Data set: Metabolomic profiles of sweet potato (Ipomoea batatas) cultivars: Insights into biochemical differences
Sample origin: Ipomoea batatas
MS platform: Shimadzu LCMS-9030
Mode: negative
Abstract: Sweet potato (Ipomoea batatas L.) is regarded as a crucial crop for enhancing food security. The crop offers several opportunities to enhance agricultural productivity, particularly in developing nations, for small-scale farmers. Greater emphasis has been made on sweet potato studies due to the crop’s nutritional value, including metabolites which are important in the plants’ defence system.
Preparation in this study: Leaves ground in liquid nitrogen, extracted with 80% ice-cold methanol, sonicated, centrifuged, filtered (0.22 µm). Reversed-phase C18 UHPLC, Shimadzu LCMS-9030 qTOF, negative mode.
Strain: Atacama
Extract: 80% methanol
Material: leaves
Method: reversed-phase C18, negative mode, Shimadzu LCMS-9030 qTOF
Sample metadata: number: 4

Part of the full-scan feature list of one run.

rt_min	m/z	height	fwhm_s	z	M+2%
3.84	179.0348	2.5e3	8	-	-
3.84	415.1286	1.1e3	4	-	-
3.84	615.0456	1.8e3	7	-	-
3.85	515.5340	2.4e3	7	-	-
3.85	666.2090	1.8e3	5	-	-
3.85	483.0075	1.7e3	5	1	-
3.85	701.1389	1.4e3	4	-	-
3.85	575.1418	4.1e3	3	-	-
3.85	301.0353	1.6e3	9	-	-
3.85	580.1389	1.5e3	4	-	-
3.85	753.0799	1.2e3	2	-	-
3.85	859.2150	1.1e3	3	-	-
3.85	811.1928	2.6e3	4	1	-
3.85	499.1472	1.4e3	3	-	-
3.85	514.8168	1.2e3	3	-	-
3.85	512.6850	1.2e3	1	-	-
3.85	814.2150	1.1e3	3	-	-
3.85	799.1797	1.0e3	4	-	-
3.86	723.1585	4.4e3	9	1	-
3.86	516.6158	3.4e3	9	-	-
3.86	895.1959	2.7e3	5	1	-
3.86	517.0187	1.9e3	9	-	-
3.86	518.2136	1.4e3	9	-	-
3.86	753.1723	1.3e3	4	-	-
3.86	853.1847	1.2e3	5	-	-
3.86	985.2535	1.1e3	5	-	-
3.86	517.8353	1.1e3	8	-	-
3.86	579.1368	4.1e3	4	-	-
3.86	337.0567	1.7e3	4	-	-
3.86	741.1330	1.3e3	4	-	-
3.86	576.1441	1.2e3	4	-	-
3.87	725.1725	3.1e3	7	1	-
3.87	433.2088	3.1e3	7	1	-
3.87	407.0550	1.9e3	4	-	-
3.87	739.1867	1.7e3	6	-	-
3.87	379.0673	1.6e3	3	-	-
3.87	815.1710	1.2e3	6	-	-
3.87	785.1585	1.2e3	3	-	-
3.87	469.1307	1.1e3	3	-	-
3.87	396.1345	1.1e3	4	-	-
3.87	710.1817	1.1e3	6	-	-
3.87	928.1900	4.3e3	4	-	-
3.87	491.1210	4.0e3	5	1	-
3.87	999.2119	2.0e3	5	-	-
3.87	553.0908	1.8e3	10	-	-
3.87	835.1766	1.5e3	5	1	-
3.87	403.1617	1.2e3	6	-	-
3.87	513.3019	1.1e3	2	-	-
3.87	516.8739	2.1e3	7	-	-
3.87	903.2059	1.5e3	5	-	-
3.88	883.1944	1.8e3	2	-	-
3.88	512.6127	1.4e3	5	1	-
3.88	173.0455	1.1e3	5	-	-
3.88	805.1680	2.9e3	3	1	26
3.88	777.1728	2.7e3	4	-	-
3.88	787.1757	1.9e3	8	-	-
3.88	469.0495	1.7e3	4	-	-
3.88	299.9550	2.2e3	3	-	-
3.88	929.1930	1.7e3	4	-	-
3.88	753.1075	1.6e3	4	-	-
3.88	352.9695	1.6e3	2	-	-
3.88	969.2717	1.4e3	4	-	-
3.88	727.0943	1.1e3	7	2	-
3.88	561.0622	1.1e3	6	-	-
3.89	369.1095	2.7e3	4	-	-
3.89	225.0230	1.7e3	5	-	-
3.89	300.0280	1.4e3	6	-	-
3.89	552.1009	1.2e3	7	-	-
3.89	354.0069	1.2e3	1	-	-
3.89	995.2207	1.1e3	1	-	-
3.90	368.1105	3.8e3	5	-	-
3.90	989.2395	3.3e3	4	1	31
3.90	821.1089	3.1e3	4	1	31
3.90	447.1342	2.5e3	4	-	-
3.90	859.2352	2.4e3	4	-	-
3.90	993.2339	2.0e3	5	-	-
3.90	871.1802	1.9e3	6	-	-
3.90	865.1854	1.8e3	8	-	-
3.90	900.2289	1.4e3	5	-	-
3.90	687.1158	1.2e3	8	-	-
3.90	512.1014	1.2e3	5	-	-
3.90	753.6100	1.1e3	5	-	-
3.90	628.2011	3.6e3	6	1	-
3.90	963.2602	2.2e3	4	-	-
3.90	635.1483	1.8e3	9	-	-
3.90	778.1760	1.2e3	4	-	-
3.90	870.1884	1.1e3	3	-	-
3.90	343.1070	1.8e3	5	-	-
3.90	565.1935	1.2e3	7	-	-
3.90	628.1134	1.2e3	9	-	-
3.91	519.1947	1.8e3	6	-	-
3.91	449.2045	1.5e3	7	-	-
3.91	611.1184	1.5e3	10	-	-
3.91	843.2291	1.2e3	3	-	-
3.91	807.2049	1.2e3	3	-	-
3.91	689.1310	1.1e3	3	-	-
3.91	902.1914	1.1e3	4	-	-
3.91	760.1157	3.8e3	6	1	-
3.91	507.1061	3.4e3	5	-	-
3.91	515.6826	2.9e3	1	-	-
